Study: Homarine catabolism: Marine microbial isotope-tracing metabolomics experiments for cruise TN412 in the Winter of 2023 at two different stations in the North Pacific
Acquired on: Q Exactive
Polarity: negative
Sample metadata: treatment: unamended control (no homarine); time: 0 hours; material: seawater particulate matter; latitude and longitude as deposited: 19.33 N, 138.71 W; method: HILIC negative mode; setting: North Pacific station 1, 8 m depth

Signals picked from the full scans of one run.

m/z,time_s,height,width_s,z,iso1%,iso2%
96.056,146,5.8e4,18,-,-,-
212.131,146,5.5e4,28,-,-,-
175.062,146,4.9e4,8,-,-,-
97.040,146,4.1e4,10,-,-,-
99.019,146,3.6e4,11,-,-,-
72.008,146,3.5e4,6,-,-,-
71.013,147,5.1e4,33,-,-,-
130.040,148,1.2e5,21,-,-,-
86.024,148,1.2e5,16,-,-,-
114.019,148,4.2e4,12,-,-,-
139.937,148,3.4e4,11,-,-,-
159.102,149,5.9e4,10,-,-,-
417.976,149,5.2e4,39,-,-,-
209.045,150,1.0e5,18,-,-,-
94.029,151,6.2e4,20,-,-,-
311.169,151,5.2e4,14,-,-,-
143.070,151,4.7e4,6,-,-,-
171.067,152,9.9e4,11,-,-,-
132.056,154,2.2e5,10,-,-,-
105.045,154,1.3e5,19,-,-,-
400.868,154,1.1e5,49,-,-,-
131.035,154,8.6e4,22,-,-,-
377.983,154,8.2e4,20,-,-,-
118.040,154,7.4e4,23,-,-,-
108.056,154,4.6e4,7,-,-,-
145.051,155,1.4e5,7,-,-,-
163.062,155,1.1e5,6,-,-,-
159.067,155,8.5e4,8,-,-,-
147.067,155,6.9e4,17,-,-,-
157.051,155,6.8e4,17,-,-,-
265.130,155,6.1e4,16,-,-,-
212.133,155,5.1e4,8,-,-,-
173.082,155,3.7e4,7,-,-,-
149.046,155,3.5e4,7,-,-,-
227.018,155,3.4e4,9,-,-,-
61.004,156,4.8e4,10,-,-,-
65.013,158,2.2e5,8,-,-,-
92.024,158,2.0e5,7,-,-,-
82.029,158,1.5e5,25,-,-,-
136.051,158,1.3e5,17,-,-,-
111.055,158,9.6e4,37,-,-,-
133.051,158,9.5e4,14,-,-,-
66.009,158,8.7e4,10,-,-,-
124.051,158,8.0e4,20,-,-,-
186.078,158,6.0e4,21,-,-,-
175.062,158,5.0e4,7,-,-,-
138.066,158,4.7e4,10,-,-,-
99.019,158,3.6e4,6,-,-,-
177.078,158,3.3e4,7,-,-,-
125.035,158,3.1e4,6,-,-,-
96.008,159,4.9e4,10,-,-,-
164.899,159,4.8e4,10,-,-,-
250.037,160,4.6e4,9,-,-,-
162.902,161,7.6e4,7,-,-,-
227.202,161,4.4e4,8,-,-,-
79.956,161,3.1e4,6,-,-,-
157.011,166,3.7e4,6,-,-,-
238.128,166,3.7e4,11,-,-,-
210.059,167,1.9e5,31,-,-,-
101.980,167,5.5e4,14,-,-,-
211.277,170,5.5e4,113,-,-,-
227.012,170,3.9e4,9,-,-,-
96.008,170,3.0e4,7,-,-,-
141.000,171,1.3e5,23,-,-,-
228.070,171,6.0e4,133,-,-,-
61.004,171,6.0e4,5,-,-,-
154.998,171,3.2e4,14,-,-,-
72.008,172,5.0e4,18,-,-,-
272.019,173,6.6e4,43,-,-,-
115.003,173,3.2e4,19,-,-,-
116.933,174,9.9e4,23,-,-,-
95.024,174,5.6e4,12,-,-,-
71.013,174,4.4e4,10,-,-,-
80.916,174,3.6e4,30,-,-,-
171.067,175,1.0e5,8,-,-,-
114.935,176,1.6e5,16,-,-,-
61.027,177,8.4e4,45,-,-,-
156.996,177,5.6e4,20,-,-,-
157.011,177,4.1e4,16,-,-,-
170.027,177,3.0e4,10,-,-,-
114.019,177,2.6e4,7,-,-,-
146.965,178,1.9e5,117,-,-,-
87.008,178,4.9e4,49,-,-,-
214.081,178,2.0e5,16,-,-,-
339.904,178,1.4e5,30,-,-,-
473.283,179,6.7e4,45,-,-,-
109.010,179,3.8e4,13,-,-,-
123.989,179,2.5e4,9,-,-,-
206.163,180,4.6e4,14,-,-,-
123.901,181,5.1e4,20,-,-,-
61.027,181,4.5e4,7,-,-,-
152.986,181,3.6e4,10,-,-,-
141.000,183,1.2e5,23,-,-,-
143.071,183,5.5e4,81,-,-,-
95.975,183,4.4e4,50,-,-,-
61.004,184,6.9e4,10,-,-,-
151.039,185,5.7e4,30,-,-,-
125.035,186,8.1e4,10,-,-,-
560.876,186,4.3e4,15,-,-,-
82.040,187,4.2e4,5,-,-,-
227.009,187,4.0e4,9,-,-,-
117.018,187,3.0e4,9,-,-,-
135.035,188,4.3e4,9,-,-,-
71.013,189,6.1e4,14,-,-,-
122.032,189,2.6e4,11,-,-,-
157.050,189,3.1e4,12,-,-,-
214.081,191,1.9e5,8,-,-,-
114.935,191,1.3e5,31,-,-,-
101.980,191,4.2e4,24,-,-,-
300.980,193,2.2e5,348,-,-,-
124.990,193,2.0e5,12,-,-,-
96.959,193,1.0e5,13,-,-,-
87.008,194,4.2e4,26,-,-,-
117.018,196,4.5e4,5,-,-,-
115.003,198,3.5e4,8,-,-,-
61.998,199,1.3e5,350,-,-,-
233.103,200,9.8e4,13,-,-,-
117.055,200,4.2e4,24,-,-,-
417.976,202,3.4e4,14,-,-,-
283.629,203,4.7e4,10,-,-,-
171.066,203,3.3e4,11,-,-,-
61.004,205,6.9e4,28,-,-,-
127.003,205,5.6e4,10,-,-,-
182.012,206,2.8e4,5,-,-,-
186.113,208,1.0e5,40,-,-,-
209.045,209,1.2e5,9,-,-,-
235.121,209,1.2e5,141,-,-,-
61.017,212,1.6e5,24,-,-,-
82.960,212,3.6e4,13,-,-,-
123.901,213,4.1e4,20,-,-,-
311.169,214,4.9e4,10,-,-,-
227.002,217,3.5e4,20,-,-,-
206.163,219,3.8e4,22,-,-,-
159.066,220,3.6e4,10,-,-,-
124.060,220,2.4e4,17,-,-,-
61.027,222,8.6e4,24,-,-,-
265.130,222,5.7e4,20,-,-,-
227.202,222,4.5e4,25,-,-,-
71.013,222,4.5e4,25,-,-,-
226.996,222,3.6e4,18,-,-,-
96.959,222,3.6e4,6,-,-,-
250.037,223,3.9e4,17,-,-,-
132.056,225,4.2e4,10,-,-,-
249.098,225,3.3e4,8,-,-,-
221.155,226,6.5e4,7,-,-,-
61.027,228,8.4e4,7,-,-,-
95.975,228,4.7e4,93,-,-,-
157.012,228,4.2e4,5,-,-,-
107.049,228,2.8e4,13,-,-,-
167.001,229,4.5e4,12,-,-,-
249.970,230,1.3e5,153,-,-,-
172.957,230,3.5e4,6,-,-,-
99.044,230,3.2e4,8,-,-,-
212.877,231,4.7e4,29,-,-,-
560.876,232,3.6e4,8,-,-,-
215.082,233,2.6e4,7,-,-,-
61.027,235,8.1e4,13,-,-,-
82.960,235,4.2e4,19,-,-,-
152.001,236,4.8e4,16,-,-,-
117.055,237,3.9e4,14,-,-,-
214.080,238,2.0e5,73,-,-,-
107.035,240,1.0e5,5,-,-,-
211.277,240,4.7e4,29,-,-,-
172.957,243,3.5e4,9,-,-,-
79.956,243,3.5e4,11,-,-,-
143.034,243,3.5e4,10,-,-,-
249.098,244,3.8e4,8,-,-,-
61.027,244,8.0e4,6,-,-,-
173.045,245,3.9e4,10,-,-,-
136.990,246,1.3e5,16,-,-,-
145.050,246,4.1e4,15,-,-,-
71.013,247,4.2e4,13,-,-,-
94.992,249,4.0e4,23,-,-,-
61.005,251,5.4e4,6,-,-,-
143.070,252,3.9e4,13,-,-,-
61.017,253,1.9e5,7,-,-,-
284.268,254,1.2e5,217,-,-,-
186.113,254,1.1e5,33,-,-,-
109.040,255,1.4e5,4,-,-,-
129.055,255,7.8e4,83,-,-,-
249.098,255,3.3e4,6,-,-,-
283.629,256,4.4e4,14,-,-,-
61.027,257,8.7e4,20,-,-,-
91.029,257,6.7e4,20,-,-,-
88.039,257,3.4e4,9,-,-,-
212.877,257,3.3e4,5,-,-,-
123.055,257,2.8e4,9,-,-,-
311.169,258,4.0e4,46,-,-,-
117.018,258,3.6e4,64,-,-,-
111.019,259,5.0e4,129,-,-,-
146.024,259,4.0e4,31,-,-,-
124.059,259,2.9e4,16,-,-,-
221.155,260,5.8e4,7,-,-,-
173.045,260,2.8e4,9,-,-,-
157.011,261,5.1e4,5,-,-,-
172.957,262,3.6e4,31,-,-,-
61.010,263,4.8e4,11,-,-,-
82.960,264,5.1e4,42,-,-,-
103.998,266,7.2e4,95,-,-,-
61.004,266,6.5e4,28,-,-,-
